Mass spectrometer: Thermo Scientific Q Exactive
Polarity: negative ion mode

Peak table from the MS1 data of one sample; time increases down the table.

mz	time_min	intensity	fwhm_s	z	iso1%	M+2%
188.956	7.24	2.0e5	14	-	-	-
306.058	7.25	1.6e6	7	-	-	-
273.171	7.25	9.0e5	8	-	-	-
243.087	7.25	2.6e5	22	-	-	-
189.861	7.25	2.6e5	14	-	-	-
135.895	7.25	2.4e5	24	-	-	-
268.997	7.25	2.0e5	17	-	-	-
136.052	7.25	2.3e5	34	-	-	-
245.067	7.25	1.9e5	23	-	-	-
74.024	7.26	3.3e5	4	-	-	-
195.030	7.26	1.4e6	12	-	-	-
118.041	7.28	2.6e5	38	-	-	-
91.031	7.28	2.5e5	7	-	-	-
243.160	7.28	1.6e6	12	1	16	-
329.085	7.28	1.1e6	13	-	-	-
211.947	7.28	3.7e5	9	-	-	-
321.051	7.28	2.8e5	11	-	-	-
632.301	7.28	2.7e5	15	-	-	-
151.040	7.29	2.8e5	24	-	-	-
236.005	7.30	3.6e5	65	-	-	-
210.950	7.30	3.0e5	10	-	-	-
390.295	7.30	2.3e5	101	-	-	-
303.233	7.30	4.0e5	60	-	-	-
91.031	7.31	3.3e5	2	-	-	-
227.202	7.31	2.6e5	172	-	-	-
134.047	7.32	1.0e6	19	-	-	-
123.902	7.33	4.9e5	81	-	-	-
326.111	7.34	1.4e6	16	1	15	-
91.031	7.34	3.9e5	10	-	-	-
155.010	7.34	3.1e5	18	-	-	-
191.044	7.34	2.2e5	17	-	-	-
106.041	7.35	5.6e5	2	-	-	-
121.031	7.35	5.0e5	44	-	-	-
74.024	7.35	3.6e5	4	-	-	-
174.017	7.35	2.4e5	18	-	-	-
389.291	7.36	9.0e5	125	-	-	-
92.975	7.36	2.7e5	67	-	-	-
125.900	7.36	1.9e5	6	-	-	-
130.051	7.37	5.4e5	44	1	12	-
190.044	7.38	1.5e6	17	-	-	-
141.070	7.41	3.7e5	11	-	-	-
122.033	7.41	3.1e5	218	-	-	-
74.024	7.42	3.4e5	16	-	-	-
188.958	7.42	2.0e5	14	-	-	-
140.965	7.42	3.3e5	10	-	-	-
141.072	7.42	3.1e5	6	-	-	-
102.020	7.42	1.9e5	45	-	-	-
127.001	7.46	4.2e5	42	-	-	-
193.014	7.46	2.1e5	15	-	-	-
157.037	7.49	1.6e6	17	-	-	-
140.963	7.49	3.9e5	3	-	-	-
417.322	7.49	3.5e5	160	-	-	-
229.144	7.52	2.8e5	25	-	-	-
141.072	7.54	3.3e5	5	-	-	-
133.051	7.54	1.9e5	20	-	-	-
203.093	7.59	1.8e5	22	-	-	-
299.006	7.60	2.3e5	34	-	-	-
146.082	7.60	2.3e5	11	-	-	-
125.900	7.60	1.9e5	15	-	-	-
223.020	7.61	5.4e5	38	-	-	-
141.070	7.61	3.9e5	3	-	-	-
437.214	7.62	2.3e5	7	1	21	-
218.001	7.63	2.0e5	10	-	-	-
74.024	7.66	3.2e5	5	-	-	-
199.038	7.67	1.8e5	12	-	-	-
151.026	7.70	7.0e5	12	1	6	-
140.964	7.71	4.0e5	7	-	-	-
106.041	7.71	3.3e5	1	-	-	-
181.014	7.71	2.1e5	32	-	-	-
152.996	7.71	2.0e5	11	-	-	-
234.976	7.74	4.7e5	45	-	-	-
74.025	7.75	3.6e5	3	-	-	-
141.071	7.76	4.0e5	2	-	-	-
201.026	7.78	8.1e5	45	-	-	-
160.061	7.79	8.7e5	12	1	9	-
215.129	7.79	5.2e5	17	-	-	-
74.025	7.79	3.8e5	3	-	-	-
141.070	7.80	3.7e5	7	-	-	-
106.041	7.83	4.2e5	1	-	-	-
236.971	7.83	1.9e5	42	-	-	-
349.081	7.83	3.3e5	10	-	-	-
162.042	7.83	2.3e5	22	-	-	-
116.035	7.84	1.4e6	15	-	-	-
74.025	7.84	3.8e5	5	1	10	-
140.963	7.86	3.5e5	6	-	-	-
175.061	7.86	2.2e5	25	-	-	-
174.992	7.87	8.2e5	37	-	-	-
141.071	7.90	2.9e5	6	-	-	-
201.113	7.94	1.2e6	17	1	11	-
231.124	7.94	4.8e5	11	1	13	-
243.124	7.94	2.7e5	10	-	-	-
157.014	7.94	3.0e5	8	-	-	-
221.046	7.94	2.4e5	9	-	-	-
143.035	7.94	2.3e5	12	-	-	-
257.103	7.94	1.9e5	11	-	-	-
201.041	7.95	8.4e5	8	1	10	-
217.108	7.95	7.8e5	9	-	-	-
99.045	7.95	6.4e5	10	-	-	-
257.067	7.95	4.1e5	8	1	13	-
259.082	7.95	3.3e5	9	1	14	-
197.082	7.95	2.4e5	9	-	-	-
153.019	7.95	2.3e5	8	-	-	-
231.099	7.95	1.9e5	7	-	-	-
165.019	7.96	1.6e6	8	1	8	-
159.066	7.96	1.5e6	12	1	8	-
187.098	7.96	1.1e6	9	-	-	-
203.056	7.96	1.1e6	8	1	10	-
360.072	7.96	9.6e5	7	1	13	-
146.046	7.96	6.5e5	7	-	-	-
187.072	7.96	5.5e5	7	1	9	-
229.072	7.96	5.3e5	8	1	12	-
231.087	7.96	5.2e5	9	1	15	-
239.087	7.96	5.0e5	8	1	9	-
215.093	7.96	4.5e5	11	-	-	-
201.077	7.96	4.1e5	9	1	11	-
213.041	7.96	4.0e5	8	-	-	-
217.072	7.96	3.9e5	8	-	-	-
171.066	7.96	3.4e5	12	-	-	-
213.077	7.96	3.4e5	8	-	-	-
259.119	7.96	3.2e5	9	-	-	-
259.073	7.96	3.1e5	7	-	-	-
227.056	7.96	3.0e5	9	-	-	-
322.069	7.96	3.0e5	7	-	-	-
229.108	7.96	3.0e5	10	-	-	-
295.050	7.96	2.9e5	9	-	-	-
199.969	7.96	2.8e5	10	-	-	-
243.087	7.96	2.7e5	12	-	-	-
221.067	7.96	2.6e5	9	-	-	-
273.098	7.96	2.5e5	8	-	-	-
245.103	7.96	2.5e5	10	-	-	-
305.045	7.96	2.4e5	7	-	-	-
175.025	7.96	2.4e5	8	-	-	-
217.035	7.96	2.0e5	9	-	-	-
241.072	7.96	2.0e5	11	-	-	-
199.061	7.96	2.0e5	10	-	-	-
197.009	7.96	1.9e5	7	-	-	-
287.114	7.96	1.9e5	8	-	-	-
319.095	7.96	1.9e5	9	-	-	-
245.067	7.96	1.8e5	8	-	-	-
173.082	7.96	6.7e5	13	1	9	-
215.056	7.96	4.7e5	8	-	-	-
187.025	7.96	3.3e5	9	-	-	-
111.009	7.96	3.2e5	13	-	-	-
189.040	7.96	3.0e5	8	-	-	-
132.982	7.96	1.9e5	16	-	-	-
127.076	7.97	4.5e5	10	1	16	-
157.051	7.97	3.6e5	12	-	-	-
199.098	7.97	2.6e5	11	-	-	-
238.095	7.98	8.9e5	8	1	8	5
101.061	7.98	5.7e5	104	-	-	-
155.035	7.98	3.1e5	8	-	-	-
145.014	7.98	1.9e5	12	-	-	-
116.929	7.98	6.0e5	13	-	-	-
194.906	7.98	2.3e5	13	-	-	-
137.892	7.99	2.4e5	12	-	-	-
216.099	7.99	6.4e5	7	1	11	-
73.029	8.00	8.9e5	116	-	-	-
135.895	8.00	7.4e5	14	1	7	-
132.900	8.01	3.2e5	14	-	-	-
235.954	8.02	2.3e5	37	-	-	-
106.041	8.04	3.4e5	3	-	-	-
179.038	8.05	7.9e5	53	-	-	-
140.964	8.06	2.2e5	3	-	-	-
182.010	8.08	1.4e6	13	1	9	-
179.038	8.08	8.3e5	2	-	-	-
94.030	8.08	6.6e5	14	1	7	-
138.020	8.08	9.3e5	17	-	-	-
74.962	8.08	1.9e5	36	-	-	-
76.970	8.11	2.2e5	59	-	-	-
176.984	8.12	2.2e5	54	-	-	-
74.025	8.13	2.5e5	6	-	-	-
144.103	8.14	2.4e5	20	-	-	-
164.139	8.15	3.3e5	6	-	-	-
143.108	8.16	5.1e5	91	1	13	-
129.092	8.16	3.1e5	349	-	-	-
219.175	8.16	2.1e5	70	-	-	-
106.041	8.18	5.8e5	2	-	-	-
95.980	8.18	2.1e5	60	-	-	-
147.045	8.19	8.3e5	7	-	-	-
156.001	8.19	4.0e5	138	-	-	-
74.025	8.23	2.7e5	6	-	-	-
106.041	8.26	3.6e5	3	-	-	-
583.203	8.27	6.4e5	15	-	-	-
163.992	8.27	1.8e5	6	-	-	-
74.025	8.31	2.7e5	3	-	-	-
179.038	8.32	9.6e5	17	-	-	-
265.075	8.32	3.2e5	104	-	-	-
172.958	8.34	2.6e5	61	-	-	-
164.006	8.34	8.6e5	14	-	-	-
140.964	8.34	2.7e5	5	-	-	-
74.025	8.36	2.4e5	2	-	-	-
537.665	8.37	2.4e5	15	-	-	-
285.086	8.39	4.4e5	22	-	-	-
74.025	8.39	2.4e5	3	-	-	-
141.071	8.40	2.7e5	2	-	-	-
116.051	8.41	3.9e5	22	-	-	-
179.038	8.42	9.5e5	26	-	-	-
163.991	8.43	2.7e5	4	-	-	-
225.065	8.43	1.9e5	17	-	-	-
248.054	8.44	1.9e5	28	-	-	-
